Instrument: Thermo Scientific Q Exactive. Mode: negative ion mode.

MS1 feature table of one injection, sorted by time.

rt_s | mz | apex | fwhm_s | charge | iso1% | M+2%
538 | 231.098 | 8.6e5 | 7 | - | - | -
538 | 105.019 | 3.3e5 | 9 | - | - | -
538 | 422.021 | 1.8e5 | 10 | - | - | -
538 | 87.009 | 5.2e5 | 2 | - | - | -
538 | 72.009 | 2.9e5 | 4 | - | - | -
538 | 95.980 | 1.7e5 | 30 | - | - | -
538 | 99.006 | 8.5e5 | 21 | - | - | -
538 | 165.040 | 1.7e5 | 18 | - | - | -
538 | 99.926 | 1.5e5 | 13 | - | - | -
539 | 101.024 | 5.1e5 | 3 | - | - | -
539 | 135.030 | 3.7e5 | 9 | - | - | -
539 | 126.905 | 3.2e5 | 9 | - | - | -
539 | 135.895 | 2.4e5 | 9 | - | - | -
539 | 130.042 | 3.4e5 | 4 | - | - | -
540 | 116.929 | 8.3e5 | 11 | - | - | -
540 | 235.953 | 1.5e5 | 15 | - | - | -
540 | 106.041 | 7.8e5 | 3 | 1 | 5 | -
540 | 136.891 | 6.1e5 | 9 | 1 | 14 | -
540 | 87.009 | 5.2e5 | 3 | - | - | -
540 | 172.958 | 1.5e5 | 47 | - | - | -
540 | 194.906 | 1.3e5 | 8 | - | - | -
541 | 87.045 | 4.6e5 | 8 | - | - | -
541 | 130.039 | 9.5e5 | 4 | - | - | -
541 | 76.970 | 1.7e5 | 45 | - | - | -
542 | 72.009 | 3.0e5 | 5 | - | - | -
543 | 209.949 | 5.4e5 | 11 | 1 | 17 | 16
543 | 125.900 | 1.9e5 | 4 | - | - | -
543 | 121.031 | 2.3e5 | 55 | - | - | -
543 | 141.070 | 1.3e5 | 6 | - | - | -
544 | 101.024 | 4.8e5 | 4 | - | - | -
545 | 125.900 | 1.7e5 | 2 | - | - | -
545 | 145.051 | 1.2e5 | 18 | - | - | -
545 | 265.075 | 2.3e5 | 154 | - | - | -
546 | 158.939 | 1.6e5 | 18 | - | - | -
546 | 87.009 | 5.2e5 | 3 | - | - | -
546 | 126.905 | 3.7e5 | 5 | - | - | -
546 | 227.201 | 1.6e5 | 356 | - | - | -
546 | 106.041 | 8.6e5 | 3 | - | - | -
546 | 83.025 | 3.5e5 | 10 | - | - | -
546 | 105.046 | 1.7e5 | 229 | - | - | -
547 | 242.078 | 6.6e5 | 21 | - | - | -
547 | 255.233 | 5.5e5 | 323 | - | - | -
547 | 357.109 | 1.9e5 | 12 | - | - | -
547 | 125.900 | 1.9e5 | 6 | - | - | -
548 | 141.071 | 1.4e5 | 9 | - | - | -
548 | 157.123 | 8.7e5 | 197 | - | - | -
548 | 143.108 | 6.5e5 | 264 | - | - | -
548 | 101.024 | 4.7e5 | 3 | - | - | -
548 | 72.009 | 2.7e5 | 2 | - | - | -
548 | 302.099 | 1.8e5 | 17 | - | - | -
548 | 92.928 | 1.5e5 | 44 | - | - | -
549 | 94.965 | 3.0e5 | 35 | - | - | -
549 | 166.984 | 1.4e5 | 50 | - | - | -
549 | 161.108 | 3.7e5 | 251 | - | - | -
550 | 171.139 | 4.8e5 | 324 | - | - | -
550 | 121.944 | 1.5e5 | 51 | - | - | -
550 | 116.929 | 3.2e5 | 10 | - | - | -
550 | 126.905 | 3.6e5 | 5 | - | - | -
551 | 101.024 | 4.9e5 | 4 | - | - | -
551 | 132.094 | 3.6e5 | 50 | - | - | -
551 | 72.009 | 2.8e5 | 3 | - | - | -
551 | 96.970 | 5.8e5 | 42 | - | - | -
551 | 135.971 | 3.9e5 | 75 | - | - | -
551 | 213.093 | 1.9e5 | 25 | - | - | -
552 | 272.099 | 4.6e5 | 54 | - | - | -
552 | 228.064 | 1.3e5 | 22 | - | - | -
552 | 188.046 | 1.6e5 | 26 | - | - | -
552 | 131.084 | 7.0e5 | 50 | - | - | -
552 | 170.080 | 4.3e5 | 48 | - | - | -
552 | 306.049 | 2.2e5 | 52 | - | - | -
552 | 125.900 | 1.9e5 | 1 | - | - | -
553 | 179.038 | 7.8e5 | 40 | - | - | -
553 | 226.075 | 5.1e5 | 26 | 1 | 9 | -
553 | 72.009 | 3.0e5 | 2 | - | - | -
553 | 283.264 | 2.8e5 | 162 | - | - | -
553 | 98.949 | 1.6e5 | 74 | - | - | -
553 | 261.182 | 3.4e5 | 17 | - | - | -
553 | 199.170 | 3.4e5 | 325 | - | - | -
553 | 117.004 | 1.3e5 | 3 | - | - | -
553 | 140.963 | 1.3e5 | 7 | - | - | -
553 | 283.164 | 3.4e5 | 21 | 1 | 14 | -
553 | 233.154 | 1.4e5 | 216 | - | - | -
554 | 101.024 | 4.6e5 | 7 | - | - | -
554 | 190.108 | 2.5e5 | 28 | - | - | -
554 | 214.069 | 2.1e5 | 28 | - | - | -
554 | 140.035 | 1.7e5 | 16 | - | - | -
554 | 130.041 | 6.6e5 | 1 | - | - | -
554 | 87.009 | 5.3e5 | 2 | - | - | -
555 | 114.936 | 1.5e5 | 4 | - | - | -
555 | 162.839 | 1.6e5 | 1 | - | - | -
555 | 160.842 | 1.5e5 | 2 | - | - | -
555 | 125.900 | 2.2e5 | 5 | - | - | -
555 | 117.004 | 1.2e5 | 4 | - | - | -
556 | 126.905 | 3.6e5 | 4 | - | - | -
557 | 87.009 | 5.1e5 | 2 | - | - | -
557 | 123.989 | 3.7e5 | 29 | - | - | -
558 | 202.029 | 1.2e5 | 6 | - | - | -
559 | 87.045 | 4.4e5 | 86 | - | - | -
559 | 71.013 | 1.6e5 | 10 | - | - | -
560 | 100.004 | 2.9e5 | 9 | - | - | -
560 | 184.025 | 1.4e5 | 13 | - | - | -
560 | 125.901 | 2.0e5 | 8 | - | - | -
561 | 72.009 | 2.8e5 | 5 | - | - | -
562 | 525.664 | 1.5e5 | 14 | - | - | -
562 | 87.009 | 5.0e5 | 18 | - | - | -
562 | 101.024 | 4.6e5 | 4 | - | - | -
564 | 119.947 | 3.7e5 | 38 | - | - | -
564 | 106.041 | 8.3e5 | 9 | 1 | 5 | -
564 | 83.025 | 3.1e5 | 10 | - | - | -
564 | 140.962 | 1.3e5 | 5 | - | - | -
564 | 101.024 | 4.1e5 | 2 | - | - | -
566 | 162.839 | 1.7e5 | 4 | - | - | -
566 | 160.842 | 1.4e5 | 4 | - | - | -
567 | 72.009 | 2.7e5 | 4 | - | - | -
567 | 71.013 | 1.9e5 | 14 | - | - | -
567 | 114.936 | 1.4e5 | 7 | - | - | -
568 | 141.071 | 1.4e5 | 6 | - | - | -
572 | 282.084 | 6.0e5 | 26 | - | - | -
572 | 101.024 | 4.2e5 | 6 | - | - | -
572 | 98.967 | 2.2e5 | 73 | - | - | -
573 | 72.009 | 2.9e5 | 8 | - | - | -
574 | 125.900 | 2.2e5 | 12 | - | - | -
574 | 114.936 | 1.5e5 | 3 | - | - | -
574 | 126.905 | 3.4e5 | 13 | - | - | -
575 | 101.024 | 4.3e5 | 2 | - | - | -
576 | 181.009 | 1.9e5 | 114 | - | - | -
577 | 140.963 | 1.3e5 | 9 | - | - | -
577 | 114.936 | 1.6e5 | 4 | - | - | -
578 | 141.071 | 1.4e5 | 5 | - | - | -
579 | 179.038 | 6.5e5 | 45 | - | - | -
579 | 92.975 | 4.4e5 | 19 | - | - | -
579 | 100.004 | 3.0e5 | 18 | - | - | -
579 | 98.025 | 2.0e5 | 15 | - | - | -
580 | 130.042 | 5.3e5 | 2 | - | - | -
580 | 119.947 | 3.4e5 | 16 | - | - | -
580 | 131.071 | 1.8e5 | 63 | - | - | -
580 | 162.839 | 1.4e5 | 1 | - | - | -
581 | 101.024 | 4.5e5 | 6 | - | - | -
581 | 114.936 | 1.5e5 | 2 | - | - | -
581 | 126.905 | 3.5e5 | 9 | - | - | -
581 | 100.004 | 2.7e5 | 4 | - | - | -
582 | 128.072 | 2.1e5 | 48 | - | - | -
583 | 114.936 | 1.9e5 | 2 | - | - | -
584 | 106.041 | 4.4e5 | 6 | - | - | -
584 | 101.024 | 4.5e5 | 4 | - | - | -
584 | 101.981 | 1.5e5 | 80 | - | - | -
584 | 126.905 | 3.2e5 | 11 | - | - | -
584 | 86.025 | 1.7e5 | 6 | - | - | -
585 | 114.936 | 1.8e5 | 3 | - | - | -
585 | 141.072 | 1.5e5 | 5 | - | - | -
586 | 130.041 | 9.5e5 | 2 | 1 | 9 | -
587 | 124.984 | 2.6e5 | 56 | - | - | -
588 | 132.868 | 4.1e5 | 52 | - | - | -
589 | 130.042 | 2.2e5 | 2 | - | - | -
589 | 141.070 | 1.7e5 | 8 | - | - | -
590 | 130.135 | 9.9e5 | 5 | - | - | -
590 | 106.041 | 6.3e5 | 3 | - | - | -
590 | 140.964 | 1.3e5 | 2 | - | - | -
590 | 123.989 | 4.4e5 | 80 | - | - | -
590 | 130.040 | 8.6e5 | 4 | - | - | -
591 | 130.134 | 6.6e5 | 2 | - | - | -
591 | 129.056 | 3.7e5 | 267 | 1 | 11 | -
591 | 125.900 | 2.9e5 | 20 | - | - | -
591 | 114.936 | 1.6e5 | 50 | - | - | -
592 | 119.017 | 8.8e5 | 13 | - | - | -
592 | 130.038 | 2.8e5 | 3 | - | - | -
592 | 283.078 | 1.8e5 | 20 | - | - | -
594 | 101.024 | 4.3e5 | 8 | - | - | -
594 | 130.041 | 6.2e5 | 2 | - | - | -
594 | 72.009 | 2.3e5 | 2 | - | - | -
596 | 140.963 | 1.7e5 | 7 | - | - | -
597 | 247.166 | 2.7e5 | 11 | - | - | -
597 | 130.136 | 5.0e5 | 4 | - | - | -
597 | 141.072 | 1.5e5 | 2 | - | - | -
598 | 130.040 | 5.3e5 | 2 | - | - | -
599 | 129.039 | 2.9e5 | 15 | - | - | -
599 | 130.040 | 4.5e5 | 1 | - | - | -
600 | 125.900 | 2.3e5 | 20 | - | - | -
600 | 130.041 | 1.9e5 | 3 | - | - | -
601 | 130.134 | 3.1e5 | 6 | 1 | 8 | -
601 | 100.004 | 3.1e5 | 103 | - | - | -
603 | 142.020 | 9.3e5 | 86 | - | - | -
603 | 223.020 | 1.8e5 | 71 | 1 | 13 | -
603 | 127.001 | 1.8e5 | 43 | - | - | -
604 | 150.039 | 4.1e5 | 28 | - | - | -
604 | 140.964 | 1.5e5 | 2 | - | - | -
605 | 230.046 | 2.2e5 | 27 | - | - | -
605 | 119.017 | 7.2e5 | 15 | - | - | -
605 | 143.991 | 1.3e5 | 69 | - | - | -
606 | 140.963 | 1.7e5 | 3 | - | - | -
608 | 141.070 | 1.7e5 | 4 | - | - | -
609 | 102.056 | 2.4e5 | 16 | - | - | -
609 | 130.039 | 2.1e5 | 2 | - | - | -
609 | 140.963 | 1.7e5 | 3 | - | - | -
610 | 101.024 | 4.6e5 | 48 | - | - | -
610 | 234.976 | 3.0e5 | 44 | - | - | -
610 | 130.135 | 2.0e5 | 3 | - | - | -
610 | 141.070 | 1.7e5 | 3 | - | - | -
612 | 130.040 | 1.7e5 | 4 | - | - | -
612 | 162.077 | 1.3e5 | 32 | - | - | -
613 | 146.046 | 3.1e5 | 15 | - | - | -
613 | 87.020 | 1.5e5 | 34 | - | - | -
613 | 96.970 | 5.0e5 | 49 | - | - | -
613 | 152.048 | 1.8e5 | 29 | - | - | -
615 | 283.028 | 2.0e5 | 36 | - | - | -
615 | 236.971 | 1.4e5 | 37 | - | - | -
616 | 178.072 | 5.4e5 | 28 | 1 | 8 | -
616 | 179.067 | 2.5e5 | 28 | - | - | -
617 | 144.030 | 1.6e5 | 32 | - | - | -
618 | 102.056 | 3.1e5 | 14 | - | - | -
618 | 135.051 | 2.7e5 | 135 | - | - | -
618 | 141.069 | 1.6e5 | 2 | - | - | -
618 | 140.964 | 1.8e5 | 13 | - | - | -
620 | 115.004 | 2.9e5 | 8 | - | - | -
622 | 119.017 | 6.4e5 | 4 | - | - | -
622 | 141.071 | 1.8e5 | 9 | - | - | -
623 | 179.038 | 4.5e5 | 2 | - | - | -
623 | 203.029 | 1.7e5 | 39 | - | - | -
624 | 141.071 | 1.6e5 | 4 | - | - | -
625 | 179.038 | 4.4e5 | 2 | - | - | -
626 | 174.992 | 2.3e5 | 38 | - | - | -
627 | 199.038 | 2.3e5 | 7 | - | - | -
627 | 125.900 | 2.4e5 | 12 | - | - | -
628 | 129.019 | 1.7e5 | 7 | - | - | -
628 | 527.133 | 3.9e5 | 8 | - | - | -
628 | 254.015 | 2.2e5 | 14 | - | - | -
628 | 359.026 | 1.8e5 | 6 | - | - | -
629 | 159.015 | 7.9e5 | 35 | 1 | 3 | 14
629 | 239.087 | 2.8e5 | 7 | 1 | 9 | -
629 | 117.004 | 2.4e5 | 11 | - | - | -
629 | 123.962 | 1.8e5 | 4 | - | - | -
629 | 322.069 | 1.6e5 | 6 | - | - | -
629 | 142.996 | 3.0e5 | 48 | - | - | -
629 | 124.051 | 2.3e5 | 3 | - | - | -
629 | 259.073 | 1.8e5 | 6 | - | - | -
630 | 462.059 | 1.8e5 | 7 | - | - | -
630 | 287.034 | 1.5e5 | 8 | - | - | -
630 | 299.092 | 1.3e5 | 5 | - | - | -
630 | 231.098 | 9.7e5 | 5 | 1 | 11 | -
630 | 105.019 | 5.4e5 | 8 | - | - | -
630 | 100.986 | 2.2e5 | 10 | - | - | -
630 | 196.073 | 1.7e5 | 6 | - | - | -
630 | 294.094 | 1.4e5 | 5 | - | - | -
631 | 116.035 | 3.3e5 | 7 | - | - | -
631 | 250.068 | 2.5e5 | 5 | - | - | -
631 | 123.964 | 2.5e5 | 3 | - | - | -
631 | 96.009 | 1.3e5 | 9 | - | - | -
631 | 196.061 | 5.9e5 | 9 | - | - | -
631 | 221.066 | 2.9e5 | 6 | - | - | -
631 | 125.900 | 2.6e5 | 6 | - | - | -
631 | 518.101 | 2.4e5 | 6 | 1 | 27 | -
631 | 173.093 | 2.4e5 | 5 | - | - | -
631 | 309.109 | 1.3e5 | 5 | - | - | -
631 | 279.094 | 3.1e5 | 5 | 1 | 9 | -
631 | 122.022 | 1.3e5 | 17 | - | - | -
632 | 306.040 | 5.3e5 | 5 | - | - | -
632 | 173.057 | 3.5e5 | 6 | 1 | 9 | -
632 | 227.067 | 2.9e5 | 9 | - | - | -
632 | 171.066 | 2.2e5 | 15 | - | - | -
632 | 362.106 | 1.7e5 | 7 | - | - | -
632 | 144.975 | 1.5e5 | 10 | - | - | -
632 | 187.097 | 6.6e5 | 6 | - | - | -
632 | 292.061 | 4.0e5 | 6 | 1 | 14 | -
633 | 123.963 | 5.4e5 | 4 | - | - | -
633 | 202.048 | 2.2e5 | 16 | - | - | -
634 | 208.985 | 5.9e5 | 17 | - | - | -
634 | 200.020 | 3.2e5 | 6 | - | - | -
634 | 112.041 | 3.8e5 | 11 | - | - | -
635 | 125.900 | 1.9e5 | 3 | - | - | -
635 | 179.038 | 6.1e5 | 14 | - | - | -
636 | 124.051 | 6.3e5 | 2 | - | - | -
636 | 149.047 | 1.5e5 | 9 | - | - | -
637 | 262.069 | 2.1e5 | 20 | - | - | -
637 | 307.093 | 1.8e5 | 6 | - | - | -
638 | 241.012 | 3.4e5 | 6 | - | - | -
638 | 179.988 | 1.3e5 | 13 | - | - | -
638 | 123.963 | 9.9e5 | 4 | - | - | -
638 | 76.970 | 2.0e5 | 22 | - | - | -
639 | 96.970 | 4.0e5 | 1 | - | - | -
639 | 124.049 | 1.8e5 | 2 | - | - | -
640 | 135.030 | 8.8e5 | 20 | - | - | -
640 | 350.109 | 5.8e5 | 10 | - | - | -
640 | 93.035 | 1.4e5 | 31 | - | - | -
640 | 304.061 | 9.0e5 | 6 | 1 | 10 | -
640 | 165.040 | 8.0e5 | 11 | - | - | -
640 | 160.033 | 1.5e5 | 7 | - | - | -
641 | 96.970 | 5.1e5 | 9 | - | - | -
641 | 390.097 | 2.2e5 | 5 | - | - | -
641 | 266.019 | 3.1e5 | 11 | - | - | -
641 | 313.034 | 1.3e5 | 5 | - | - | -
642 | 309.040 | 7.8e5 | 6 | - | - | -
642 | 320.056 | 5.8e5 | 11 | 1 | 11 | -
642 | 324.050 | 1.5e5 | 6 | - | - | -
642 | 81.953 | 3.1e5 | 7 | - | - | -
642 | 119.017 | 9.5e5 | 2 | - | - | -
643 | 173.082 | 2.8e5 | 7 | - | - | -
643 | 273.000 | 2.9e5 | 8 | - | - | -
643 | 185.154 | 1.4e5 | 217 | - | - | -
643 | 101.061 | 7.2e5 | 14 | - | - | -
643 | 129.092 | 3.4e5 | 247 | - | - | -
643 | 749.080 | 3.1e5 | 6 | - | - | -
643 | 874.094 | 2.2e5 | 5 | 1 | 37 | -
644 | 624.066 | 7.0e5 | 5 | 1 | 18 | 26
644 | 116.031 | 2.5e5 | 5 | - | - | -
644 | 286.978 | 1.7e5 | 7 | - | - | -
644 | 125.900 | 1.5e5 | 7 | - | - | -
644 | 374.036 | 8.6e5 | 5 | - | - | -
644 | 106.981 | 4.9e5 | 7 | - | - | -
644 | 521.033 | 3.0e5 | 8 | - | - | -
644 | 163.040 | 1.7e5 | 27 | - | - | -
644 | 500.054 | 2.6e5 | 4 | - | - | -
644 | 71.013 | 2.0e5 | 86 | - | - | -
644 | 349.038 | 1.6e5 | 6 | - | - | -
644 | 327.063 | 1.3e5 | 21 | - | - | -
645 | 501.046 | 4.3e5 | 4 | 1 | 8 | -
645 | 111.947 | 3.7e5 | 12 | - | - | -
645 | 396.018 | 2.4e5 | 8 | - | - | -
645 | 487.117 | 1.5e5 | 5 | - | - | -
645 | 80.965 | 1.3e5 | 9 | - | - | -
645 | 132.056 | 1.7e5 | 2 | - | - | -
646 | 83.025 | 3.7e5 | 24 | - | - | -
646 | 164.000 | 4.1e5 | 17 | - | - | -
646 | 207.989 | 3.5e5 | 17 | - | - | -
647 | 187.003 | 2.2e5 | 17 | - | - | -
647 | 122.976 | 3.5e5 | 4 | - | - | -
648 | 91.030 | 1.3e5 | 2 | - | - | -
648 | 152.986 | 7.6e5 | 9 | - | - | -
648 | 254.981 | 1.4e5 | 8 | - | - | -
649 | 116.112 | 5.3e5 | 3 | - | - | -
649 | 125.900 | 1.4e5 | 2 | - | - | -
649 | 418.000 | 1.2e5 | 5 | - | - | -
649 | 157.123 | 8.0e5 | 127 | - | - | -
649 | 183.004 | 2.2e5 | 41 | - | - | -
649 | 182.972 | 1.3e5 | 20 | - | - | -
650 | 122.976 | 4.7e5 | 10 | - | - | -
650 | 124.053 | 3.4e5 | 2 | - | - | -
650 | 181.966 | 1.7e5 | 8 | - | - | -
650 | 208.985 | 6.7e5 | 6 | - | - | -
651 | 123.989 | 3.9e5 | 28 | - | - | -
651 | 207.051 | 1.3e5 | 11 | - | - | -
652 | 253.086 | 2.3e5 | 9 | - | - | -
652 | 124.991 | 1.7e5 | 22 | - | - | -
652 | 116.031 | 6.8e5 | 3 | - | - | -
653 | 125.900 | 1.4e5 | 5 | - | - | -
653 | 202.048 | 2.2e5 | 15 | - | - | -
653 | 254.015 | 1.5e5 | 29 | - | - | -
654 | 357.109 | 3.3e5 | 13 | - | - | -
655 | 336.060 | 4.2e5 | 11 | - | - | -
655 | 125.900 | 1.5e5 | 2 | - | - | -
655 | 166.014 | 1.4e5 | 24 | - | - | -
655 | 114.936 | 1.2e5 | 4 | - | - | -
655 | 83.025 | 3.5e5 | 42 | - | - | -
655 | 269.002 | 1.8e5 | 12 | - | - | -
655 | 96.970 | 5.3e5 | 10 | - | - | -
655 | 96.045 | 1.0e6 | 13 | - | - | -
656 | 210.999 | 2.4e5 | 32 | - | - | -
656 | 144.957 | 1.3e5 | 2 | - | - | -
656 | 116.112 | 8.9e5 | 6 | 1 | 6 | -
656 | 145.070 | 1.5e5 | 3 | - | - | -
657 | 114.936 | 1.3e5 | 2 | - | - | -
657 | 116.031 | 9.4e5 | 1 | 1 | 6 | -
657 | 135.971 | 3.9e5 | 13 | - | - | -
657 | 121.972 | 1.9e5 | 22 | - | - | -
658 | 144.958 | 1.5e5 | 2 | - | - | -
658 | 156.064 | 3.0e5 | 20 | - | - | -
659 | 118.078 | 1.6e5 | 18 | - | - | -
659 | 126.905 | 3.1e5 | 53 | - | - | -
659 | 117.069 | 4.1e5 | 24 | - | - | -
660 | 118.076 | 4.8e5 | 24 | - | - | -
660 | 135.971 | 4.1e5 | 26 | - | - | -
660 | 144.959 | 1.7e5 | 3 | - | - | -
660 | 200.054 | 1.7e5 | 21 | - | - | -
660 | 198.075 | 7.8e5 | 22 | 1 | 9 | -
660 | 225.015 | 2.4e5 | 22 | - | - | -
662 | 114.937 | 1.5e5 | 5 | - | - | -
662 | 125.900 | 2.2e5 | 22 | - | - | -
662 | 212.059 | 2.5e5 | 17 | - | - | -
663 | 181.009 | 1.8e5 | 30 | - | - | -
663 | 101.061 | 7.1e5 | 38 | - | - | -
663 | 166.996 | 5.4e5 | 14 | - | - | -
663 | 114.936 | 1.7e5 | 2 | - | - | -
663 | 251.973 | 1.7e5 | 12 | - | - | -
663 | 258.083 | 1.3e5 | 22 | - | - | -
663 | 116.031 | 9.4e5 | 4 | - | - | -
664 | 229.992 | 6.1e5 | 15 | 1 | 8 | -
664 | 172.958 | 1.7e5 | 37 | - | - | -
664 | 76.970 | 2.4e5 | 47 | - | - | -
664 | 115.004 | 3.8e5 | 2 | - | - | -
666 | 116.112 | 8.8e5 | 3 | - | - | -
666 | 144.959 | 1.6e5 | 4 | - | - | -
666 | 114.936 | 1.6e5 | 3 | - | - | -
666 | 116.032 | 8.8e5 | 5 | - | - | -
666 | 330.021 | 2.1e5 | 10 | - | - | -
666 | 124.984 | 1.8e5 | 27 | - | - | -
666 | 235.953 | 1.8e5 | 28 | - | - | -
666 | 117.056 | 1.3e5 | 55 | - | - | -
667 | 246.046 | 6.4e5 | 10 | 1 | 24 | -
667 | 134.865 | 1.4e5 | 41 | - | - | -
667 | 145.071 | 1.5e5 | 6 | - | - | -
667 | 159.066 | 1.2e5 | 18 | - | - | -
